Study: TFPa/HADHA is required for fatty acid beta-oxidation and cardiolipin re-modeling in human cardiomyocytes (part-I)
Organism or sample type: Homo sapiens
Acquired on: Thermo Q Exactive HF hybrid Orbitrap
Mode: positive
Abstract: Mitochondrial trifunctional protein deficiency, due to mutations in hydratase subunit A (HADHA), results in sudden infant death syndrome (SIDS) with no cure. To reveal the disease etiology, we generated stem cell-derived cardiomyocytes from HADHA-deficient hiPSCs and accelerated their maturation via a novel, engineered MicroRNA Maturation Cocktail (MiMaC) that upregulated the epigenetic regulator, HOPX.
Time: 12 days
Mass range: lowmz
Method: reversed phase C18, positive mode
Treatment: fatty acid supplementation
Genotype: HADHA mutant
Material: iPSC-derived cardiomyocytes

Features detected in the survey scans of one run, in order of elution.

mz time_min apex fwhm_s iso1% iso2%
792.588 4.75 7.5e6 3 48 -
812.543 4.75 7.3e6 2 44 12
661.528 4.75 6.0e6 2 41 9
716.566 4.75 3.8e6 2 51 -
764.521 4.75 3.4e6 3 45 16
369.351 4.75 6.2e7 2 31 5
832.585 4.75 4.0e7 3 54 16
754.536 4.75 4.6e6 4 57 -
909.546 4.77 3.4e6 3 55 -
858.600 4.77 1.6e7 4 55 16
766.573 4.77 5.1e6 4 57 12
732.554 4.79 6.7e8 9 45 11
183.135 4.79 7.2e6 9 - -
183.140 4.79 4.5e6 9 - -
627.534 4.80 1.1e8 3 43 12
904.590 4.80 1.0e8 3 50 15
887.564 4.80 4.4e7 3 52 15
782.569 4.84 1.7e9 5 49 13
705.590 4.84 3.3e7 5 42 -
195.639 4.84 1.7e7 5 12 -
195.645 4.84 1.1e7 5 13 -
195.889 4.84 8.5e6 5 - -
195.895 4.84 5.1e6 5 - -
764.523 4.84 4.7e6 4 36 11
184.073 4.86 4.9e6 10 - -
707.596 4.86 4.6e6 5 - -
722.512 4.87 1.1e7 4 49 14
762.528 4.87 1.0e7 9 45 -
748.527 4.87 8.6e6 7 - -
603.534 4.87 5.2e6 8 45 -
804.552 4.87 3.8e6 5 63 -
880.592 4.88 5.2e6 4 48 -
812.543 4.89 3.3e7 4 52 16
700.572 4.89 4.9e6 3 44 -
808.585 4.90 6.8e8 4 52 15
577.518 4.90 1.0e7 4 46 -
766.559 4.90 9.1e6 4 50 11
202.142 4.90 7.4e6 4 13 -
749.532 4.90 6.7e6 6 35 -
202.148 4.90 4.3e6 4 - -
202.393 4.90 3.6e6 4 - -
790.538 4.90 6.2e6 4 52 -
838.559 4.92 1.4e7 5 47 17
758.569 4.93 2.0e9 4 47 12
189.639 4.93 2.1e7 4 - -
189.644 4.93 1.4e7 4 13 -
717.590 4.93 1.2e7 4 40 10
189.889 4.93 9.7e6 4 - -
189.895 4.93 6.1e6 4 - -
780.551 4.95 7.0e6 5 50 -
788.543 4.97 1.6e7 9 47 -
834.600 4.97 2.7e7 9 53 15
690.543 4.97 4.6e6 3 40 -
784.585 4.99 8.0e8 5 50 13
196.143 4.99 8.6e6 5 12 -
196.148 4.99 5.2e6 5 - -
196.393 4.99 4.1e6 5 - -
740.522 4.99 6.2e7 4 48 13
720.554 5.02 2.5e7 4 48 13
806.566 5.02 6.1e6 5 47 -
784.651 5.02 4.2e6 4 - -
149.023 5.04 1.4e7 7 - -
906.606 5.05 7.5e6 3 49 15
629.550 5.05 7.1e6 4 45 10
692.559 5.05 4.4e6 3 46 9
766.539 5.06 1.5e8 4 50 14
158.027 5.07 8.4e6 15 - -
766.574 5.10 3.8e8 4 51 -
746.569 5.10 4.0e7 4 47 11
716.522 5.10 1.9e7 3 45 11
792.554 5.10 8.2e6 4 46 -
191.640 5.10 4.6e6 4 13 -
750.534 5.10 3.5e6 4 24 -
748.527 5.12 3.0e7 4 45 -
280.162 5.13 4.0e6 20 - -
716.559 5.13 1.6e7 4 41 -
838.559 5.13 1.4e7 4 51 -
429.372 5.13 1.3e7 3 - -
792.590 5.14 2.1e8 4 52 -
814.559 5.14 4.0e7 3 51 14
430.380 5.14 3.0e7 3 42 10
796.584 5.14 1.6e7 3 48 13
149.023 5.14 1.6e7 4 - -
391.284 5.14 5.7e6 12 26 -
205.086 5.14 4.1e6 19 - -
810.600 5.15 1.7e8 4 51 14
742.538 5.15 3.7e7 3 47 13
774.543 5.15 1.2e7 4 - -
163.133 5.16 3.5e6 47 - -
775.546 5.17 6.2e6 4 - -
818.606 5.17 4.7e6 5 54 -
768.590 5.18 2.0e8 4 49 13
742.574 5.18 8.2e7 4 47 -
130.159 5.19 1.9e7 18 - -
186.058 5.19 3.6e6 15 8 -
149.023 5.20 1.4e7 8 10 -
860.616 5.21 1.5e7 4 54 18
718.574 5.22 1.2e7 6 45 12
655.566 5.23 4.1e6 4 52 12
794.606 5.23 1.9e8 4 54 14
629.550 5.23 1.6e7 3 46 11
906.606 5.23 1.4e7 3 50 17
772.584 5.23 1.1e7 8 50 14
932.622 5.23 5.9e6 3 44 16
889.579 5.23 5.7e6 3 55 17
731.606 5.24 5.0e8 4 47 -
734.614 5.24 9.7e6 3 18 -
182.898 5.24 5.2e6 4 - -
820.620 5.26 4.0e6 4 - -
724.528 5.28 7.1e8 3 45 12
810.600 5.28 3.9e8 3 50 15
784.585 5.28 1.8e8 4 47 12
744.589 5.28 3.3e7 3 48 11
181.128 5.28 7.3e6 3 - -
834.599 5.28 7.1e6 2 52 -
181.134 5.28 4.9e6 3 - -
780.589 5.28 4.2e6 3 60 -
202.646 5.28 4.1e6 4 - -
734.570 5.31 1.7e9 5 44 11
840.575 5.31 3.0e7 5 51 15
183.639 5.31 1.8e7 5 - -
183.644 5.31 1.2e7 5 11 -
183.890 5.31 7.8e6 4 - -
183.895 5.31 5.1e6 5 - -
792.553 5.32 4.6e6 4 40 -
836.616 5.34 3.7e7 4 54 18
770.604 5.34 6.7e6 4 39 13
768.552 5.34 6.5e6 4 55 20
605.550 5.34 5.0e6 3 45 -
750.543 5.35 3.1e8 4 47 12
757.621 5.35 5.2e6 3 62 -
776.558 5.36 6.0e6 4 56 -
760.585 5.39 2.8e9 5 47 12
190.143 5.39 2.9e7 5 12 -
190.148 5.39 1.9e7 5 12 -
190.393 5.39 1.4e7 5 - -
190.399 5.39 8.9e6 5 - -
700.528 5.40 6.2e6 5 50 -
782.565 5.40 3.3e6 7 - -
184.073 5.41 5.6e6 16 - -
790.558 5.43 8.2e7 6 48 -
579.534 5.44 1.3e7 4 33 8
810.600 5.45 3.9e8 4 52 15
792.562 5.45 1.1e7 6 37 -
202.646 5.45 4.1e6 4 - -
770.604 5.45 4.0e6 8 51 -
742.538 5.46 5.5e6 4 46 18
786.601 5.47 1.2e9 4 49 14
196.647 5.47 1.2e7 4 13 -
196.652 5.47 8.1e6 4 12 -
196.897 5.47 6.0e6 4 - -
196.903 5.47 3.7e6 4 - -
130.159 5.48 1.3e7 4 - -
836.616 5.48 4.7e7 4 57 15
538.519 5.49 1.9e7 4 39 -
733.622 5.49 1.3e7 4 39 11
738.543 5.49 7.1e6 3 45 -
692.522 5.49 5.2e6 4 31 -
520.509 5.50 6.1e6 4 42 7
749.588 5.50 4.4e6 5 25 -
794.568 5.52 2.4e7 4 48 13
748.585 5.52 9.3e6 5 - -
794.605 5.52 3.5e7 5 - -
490.425 5.52 2.0e7 4 37 8
473.399 5.52 4.3e6 3 31 -
795.609 5.54 1.7e7 5 - -
768.590 5.55 1.3e7 5 49 -
726.543 5.56 1.3e7 5 48 11
149.023 5.56 1.2e7 3 - -
808.583 5.56 5.2e6 8 53 -
718.539 5.57 8.3e7 3 44 11
816.574 5.57 4.2e6 12 48 12
149.023 5.58 1.5e7 2 - -
738.543 5.58 8.2e6 4 45 16
776.558 5.58 3.8e6 5 45 15
820.621 5.59 9.6e6 5 55 -
718.574 5.61 1.2e8 4 42 -
768.554 5.62 5.0e8 4 49 13
192.135 5.62 5.1e6 4 - -
862.632 5.62 3.5e6 13 - -
796.619 5.65 3.8e7 7 47 13
748.585 5.65 1.8e7 3 44 11
744.554 5.65 1.0e8 4 46 12
794.568 5.65 2.3e7 3 48 12
149.023 5.67 1.5e7 5 - -
744.589 5.68 2.0e8 4 49 -
822.636 5.68 1.2e7 5 51 15
720.590 5.70 1.4e8 4 44 11
836.616 5.70 5.4e6 5 57 -
794.605 5.71 8.9e7 4 51 -
774.600 5.71 4.2e7 4 48 -
752.558 5.73 3.2e8 4 48 13
812.616 5.73 3.2e8 5 52 14
770.605 5.73 5.3e7 5 48 -
726.543 5.73 3.4e7 4 51 12
776.558 5.73 1.7e7 3 51 -
820.621 5.73 7.4e6 4 55 -
776.606 5.73 5.4e6 4 - -
188.136 5.73 3.3e6 4 - -
203.150 5.73 3.3e6 5 - -
